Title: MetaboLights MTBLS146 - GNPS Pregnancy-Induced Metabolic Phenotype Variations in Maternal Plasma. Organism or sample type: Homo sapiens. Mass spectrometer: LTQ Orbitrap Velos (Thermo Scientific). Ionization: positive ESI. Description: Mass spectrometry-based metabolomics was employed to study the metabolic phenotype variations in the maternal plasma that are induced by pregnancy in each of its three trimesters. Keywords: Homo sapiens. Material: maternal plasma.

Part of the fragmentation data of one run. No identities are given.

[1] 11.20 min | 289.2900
strong (>30%): 107.1176 89.1077
medium (5-30%): 257.1230 227.2536 202.2012
weak (<5%): 275.1285 243.2263 215.2062 118.1533

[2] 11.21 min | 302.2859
strong (>30%): 202.1296 201.1393 132.1071
medium (5-30%): 285.2841 228.2010 220.1837 183.1711 176.1468 173.1400 158.1152 155.1456 150.1029 131.1311 104.1017 103.1028
weak (<5%): 219.0934 159.1293 141.1195 129.1299 115.1134 90.0890

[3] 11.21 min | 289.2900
strong (>30%): 271.3244
medium (5-30%): 107.1433
weak (<5%): 257.2443

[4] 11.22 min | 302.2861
strong (>30%): 202.1772 201.1577 132.1298
medium (5-30%): 285.2629 246.2806 228.2685 183.1868 176.1825 173.1447 158.1778 155.1714 150.1311 131.1365 104.0884 103.1269
weak (<5%): 220.2014 219.1534 159.1684 141.0918 115.1026 90.1036

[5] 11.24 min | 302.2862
strong (>30%): 202.1650 201.1718 132.1306
medium (5-30%): 285.3264 246.2851 228.2744 220.2045 183.1694 176.1750 173.1543 158.1536 150.1020 141.1551 131.1334 104.1176 103.1039
weak (<5%): 219.1266 155.1754 115.1340 90.0968

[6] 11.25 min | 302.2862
strong (>30%): 202.1697 201.1958 132.1399
medium (5-30%): 285.2992 246.2883 228.2569 183.1651 176.1616 173.1566 158.1793 150.1174 131.1677 104.1390
weak (<5%): 220.2336 219.1560 159.1976 155.1664 141.1250 115.1329 90.1014

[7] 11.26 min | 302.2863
strong (>30%): 202.1702 201.1516 132.1175 104.1060
medium (5-30%): 285.2640 246.3021 228.2760 183.1327 176.1798 173.1016 158.1759 155.1383 150.1247 131.1473 103.0991
weak (<5%): 220.2155 219.1445 159.1243 141.1184 129.1453 115.0922

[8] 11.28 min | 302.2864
strong (>30%): 202.1707 201.1657 132.1200 104.1105
medium (5-30%): 285.2807 246.3103 228.2339 183.1676 176.1659 173.1570 158.1460 150.1303 131.1468 103.1309
weak (<5%): 284.3513 220.2307 159.1239 155.1528 141.1215 116.1115 90.0848

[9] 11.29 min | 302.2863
strong (>30%): 202.1530 201.1791 132.1088 104.1053
medium (5-30%): 285.2621 228.2192 183.1573 176.1516 173.1205 158.1855 155.1413 150.0988 131.1270 103.1427
weak (<5%): 220.2249 219.2019 141.0488

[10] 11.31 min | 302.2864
strong (>30%): 202.1264 201.1504 132.0804 104.1025
medium (5-30%): 285.2683 284.3436 246.2620 228.2380 183.1387 176.1354 173.1264 158.1518 150.0859 131.0927 103.1025
weak (<5%): 258.2152 220.1829 219.1933 170.1817 159.1126 155.2016 90.0891

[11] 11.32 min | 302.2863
strong (>30%): 202.1254 201.1526 132.0927 104.0923
medium (5-30%): 284.3515 246.2866 228.2160 183.1308 176.1367 173.1296 158.1568 150.1223 131.1140 103.0864
weak (<5%): 285.3316 220.1516 170.2194 159.1144 155.0979 141.1314

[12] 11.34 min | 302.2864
strong (>30%): 202.1418 201.1497 132.1055 104.0945
medium (5-30%): 258.2116 246.2591 228.2695 183.1634 176.1685 173.0984 158.1312 150.1179 131.1157 103.0933
weak (<5%): 220.2051 170.2070 155.1449 90.0505

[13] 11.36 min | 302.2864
strong (>30%): 202.1331 201.1345 132.0800 104.0814
medium (5-30%): 284.3343 258.1671 246.2080 228.2475 214.2673 183.1202 176.2065 173.1252 158.1417 150.1218 131.1118 103.0843
weak (<5%): 270.2216 220.1769 219.1402 155.1077 141.0976 116.1524

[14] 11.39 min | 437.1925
strong (>30%): 303.2138
medium (5-30%): 419.3437 407.2782
weak (<5%): 405.3112 377.2827 304.1984 243.1544

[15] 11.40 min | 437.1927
strong (>30%): 303.2334
medium (5-30%): 419.2943 407.3185 405.2865
weak (<5%): 377.2326 304.1848 259.1627

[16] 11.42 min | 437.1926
strong (>30%): 303.1971
medium (5-30%): 419.3597 407.2509 405.2700
weak (<5%): 391.3652 377.2756 304.2762 259.1780 243.1729

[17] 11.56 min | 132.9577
strong (>30%): 101.0540 88.9887
medium (5-30%): 105.1037 88.0555 87.1145
weak (<5%): 90.0518

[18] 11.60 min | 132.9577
strong (>30%): 101.0184 88.9565
medium (5-30%): 105.0747 87.0343
weak (<5%): 91.0629 87.9991

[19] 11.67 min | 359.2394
strong (>30%): 341.3618 340.4089 327.2388 299.0767
medium (5-30%): 345.3091 331.3420 329.2497 323.3912 317.1962 315.3347 314.3624 313.2973 303.2496 301.3215 296.3716 295.3650 285.1383 271.2895 247.1430 185.1979
weak (<5%): 297.3257 287.2475

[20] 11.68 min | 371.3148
strong (>30%): 259.2430 241.2058 147.0849 129.1006
medium (5-30%): 339.1580 311.1293 111.0973
weak (<5%): 353.2982

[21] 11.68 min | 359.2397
strong (>30%): 341.3639 327.2716 299.1084 185.1059
medium (5-30%): 345.1555 343.3983 331.2922 329.2914 323.2971 316.3423 315.2558 314.3604 313.2594 303.0758 285.2119 247.0778 167.1701
weak (<5%): 324.2922 317.1454 312.3501 311.3039 271.1745

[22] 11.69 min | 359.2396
strong (>30%): 341.2957 327.3432 299.0501
medium (5-30%): 342.2622 317.2090 315.3092 314.3029 313.3169 312.1534 303.2708 285.2610 247.1754 188.9681 185.1136 167.1846
weak (<5%): 345.2017 329.2163 323.3289 275.2204 233.2802 147.0583 113.1249

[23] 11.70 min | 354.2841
strong (>30%): 175.0926 103.0942
medium (5-30%): 337.1317

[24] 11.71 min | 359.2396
strong (>30%): 341.3208 327.3871 299.0486 185.1986
medium (5-30%): 350.3290 343.3296 329.3069 315.3522 313.2576 311.2373 303.2400 285.2408 247.1353
weak (<5%): 331.3135 317.3540 309.3254 289.0746 283.1712 276.2819 266.3308 257.2698

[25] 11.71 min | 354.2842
strong (>30%): 175.1368 103.1183
medium (5-30%): 337.3420

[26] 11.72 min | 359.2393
strong (>30%): 341.3372 299.0818 185.0996
medium (5-30%): 342.3965 331.3463 327.2913 323.3653 316.2017 315.3183 313.2631 309.3721 303.3326 302.3546 285.0358 269.2433 243.2344 179.1872 167.1144
weak (<5%): 329.2326 314.2290 287.1773 285.7156

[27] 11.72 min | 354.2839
strong (>30%): 175.1144 103.0973
medium (5-30%): 337.3223

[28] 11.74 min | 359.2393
strong (>30%): 341.2962 327.3748 299.0707 185.1741
medium (5-30%): 345.2955 343.0613 342.2465 331.3065 323.3029 315.2171 314.3793 313.2732 303.3254 300.2229 287.2847 285.1556 275.3015 271.2454 247.1172 233.2124 215.2034 167.1664

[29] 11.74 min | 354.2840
strong (>30%): 175.0841 103.1041
medium (5-30%): 337.2946

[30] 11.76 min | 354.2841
strong (>30%): 175.0949 103.0874
medium (5-30%): 337.3080

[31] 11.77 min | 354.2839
strong (>30%): 175.1155 103.1055
medium (5-30%): 337.2966

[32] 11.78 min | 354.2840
strong (>30%): 175.0999 103.1306
medium (5-30%): 337.1945

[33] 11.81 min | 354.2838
strong (>30%): 175.1528 103.1307
medium (5-30%): 337.3631
weak (<5%): 336.3261

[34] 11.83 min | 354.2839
strong (>30%): 175.0958 103.0971
medium (5-30%): 337.3310

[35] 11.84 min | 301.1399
strong (>30%): 283.2777 245.1344
medium (5-30%): 285.2969 282.3055 273.1848 272.2244 269.1746 258.2518 257.2043 256.2331 255.2086 243.2531 241.2180 227.2350 189.0695 173.1664 171.0872 161.1767
weak (<5%): 270.2020 242.2324 217.1640 215.2460

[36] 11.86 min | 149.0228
strong (>30%): 121.0727 116.9637
medium (5-30%): 131.1437 122.1140 118.9904
weak (<5%): 134.9199 105.0588

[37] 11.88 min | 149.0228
strong (>30%): 121.0471 117.0324
medium (5-30%): 119.0353 107.1013
weak (<5%): 81.1032 79.1101

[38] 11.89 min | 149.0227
strong (>30%): 121.0544 119.1339 116.9847
medium (5-30%): 131.1442 93.1292 85.1040
weak (<5%): 141.0144

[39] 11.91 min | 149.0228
strong (>30%): 121.0699 117.0235
medium (5-30%): 131.0567 122.0621 119.0453
weak (<5%): 134.1531 105.1074 85.1062

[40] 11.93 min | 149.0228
strong (>30%): 121.0327 117.0112
medium (5-30%): 132.1157 131.0221 118.9346 107.1272 93.0314 81.1135
weak (<5%): 85.0165

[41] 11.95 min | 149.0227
strong (>30%): 121.0462 117.0715
medium (5-30%): 131.1522 119.0145 107.1311
weak (<5%): 130.0788 128.9609 121.9684 79.0397

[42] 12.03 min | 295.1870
strong (>30%): 277.2967 232.9070 183.1061
medium (5-30%): 265.2034 264.2291 263.3091 250.9496
weak (<5%): 280.2311 279.2497 267.3282 259.2652 252.1136 249.2204 235.1079 233.9179 225.2764 223.1726 218.9136 211.2471

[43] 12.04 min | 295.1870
strong (>30%): 232.9227 183.0576
medium (5-30%): 267.2701 265.1477 263.2842 252.2233 251.1683 234.0078
weak (<5%): 280.2615 250.3152 249.2530 237.2088 221.2771 219.1136 211.1881 199.0684

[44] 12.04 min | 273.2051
strong (>30%): 161.0460 143.0381
medium (5-30%): 241.1730 129.0908
weak (<5%): 228.1363 215.0883

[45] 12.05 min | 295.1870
strong (>30%): 277.2469 232.9039 183.0213
medium (5-30%): 267.3071 265.1655 263.2341 262.2645 251.1438 249.1672
weak (<5%): 266.3197 264.2792 238.2114 211.1067

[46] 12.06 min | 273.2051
strong (>30%): 161.1176 143.0674
medium (5-30%): 241.2133 129.0856
weak (<5%): 111.0576

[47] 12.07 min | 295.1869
strong (>30%): 277.2207 232.8918 183.0209
medium (5-30%): 267.1313 266.2007 265.0521 264.1485 263.2993 251.2007 233.8973
weak (<5%): 278.2681 238.2731 218.8546

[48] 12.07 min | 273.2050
strong (>30%): 161.1020 143.0786
medium (5-30%): 241.2027 129.0993

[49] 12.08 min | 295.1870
strong (>30%): 277.3050 232.8741 183.0781
medium (5-30%): 268.2934 265.1180 264.2847 262.1862 259.1714 252.2256 251.2137 219.0883
weak (<5%): 233.8997 149.1502

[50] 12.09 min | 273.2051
strong (>30%): 161.0757 143.0874
medium (5-30%): 241.1508 129.0228

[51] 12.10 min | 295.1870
strong (>30%): 232.8884 183.0702
medium (5-30%): 277.1968 265.1817 264.2405 262.7076 252.2090 251.1137 237.2819 233.8737
weak (<5%): 280.2993 279.1478 267.2532 239.3004 235.1726 223.0934 221.2375 218.9878 189.0985

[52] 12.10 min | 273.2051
strong (>30%): 161.0829 143.0662
medium (5-30%): 241.1154 129.0681

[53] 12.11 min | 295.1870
strong (>30%): 232.8938 183.0538
medium (5-30%): 277.3286 265.1917 233.9409
weak (<5%): 279.2929 254.3017 253.3053 252.1991 237.1782 171.0566

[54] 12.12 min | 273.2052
strong (>30%): 161.1080 143.0883
medium (5-30%): 241.2507 129.0765
weak (<5%): 228.2785

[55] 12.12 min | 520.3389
strong (>30%): 503.0573 502.3842
weak (<5%): 185.1912

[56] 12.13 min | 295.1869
strong (>30%): 277.2880 232.9149 183.0821
medium (5-30%): 265.1696 263.3163 253.2621 251.1104 249.3071 233.8605
weak (<5%): 280.2703 239.2928 199.2057

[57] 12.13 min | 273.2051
strong (>30%): 161.0114 143.0705
medium (5-30%): 241.1691 129.0817
weak (<5%): 230.2627 228.1092

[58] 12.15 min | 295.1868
strong (>30%): 277.3479 232.9100 183.0626
medium (5-30%): 267.3085 265.1875 251.2344 249.2229
weak (<5%): 280.2252 262.2937 253.2725 237.2567 225.0841 218.9676

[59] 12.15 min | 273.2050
strong (>30%): 161.1093 143.0776
medium (5-30%): 241.1694
weak (<5%): 229.2056 129.1064

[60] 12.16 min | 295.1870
strong (>30%): 232.9076 183.0749
medium (5-30%): 277.2922 265.1562 252.1396 251.0956 238.2760
weak (<5%): 266.2966 254.3094 253.2714 250.2104 235.0645 233.9474 223.1898 219.0374 149.1609

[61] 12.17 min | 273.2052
strong (>30%): 161.1274 143.0947
medium (5-30%): 241.2323 129.1338
weak (<5%): 229.2738 228.2018 215.1966 111.1482

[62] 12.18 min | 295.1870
strong (>30%): 232.9100 183.0237
medium (5-30%): 279.1654 277.3416 267.2208 265.0805 262.3263 252.2858 251.0842 234.0703
weak (<5%): 295.1904 266.2232 259.2775 249.2567 245.3025 218.9798 171.0904

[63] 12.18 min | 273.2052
strong (>30%): 161.1064 143.0834
medium (5-30%): 241.2263 129.0837
weak (<5%): 229.2480 111.1052
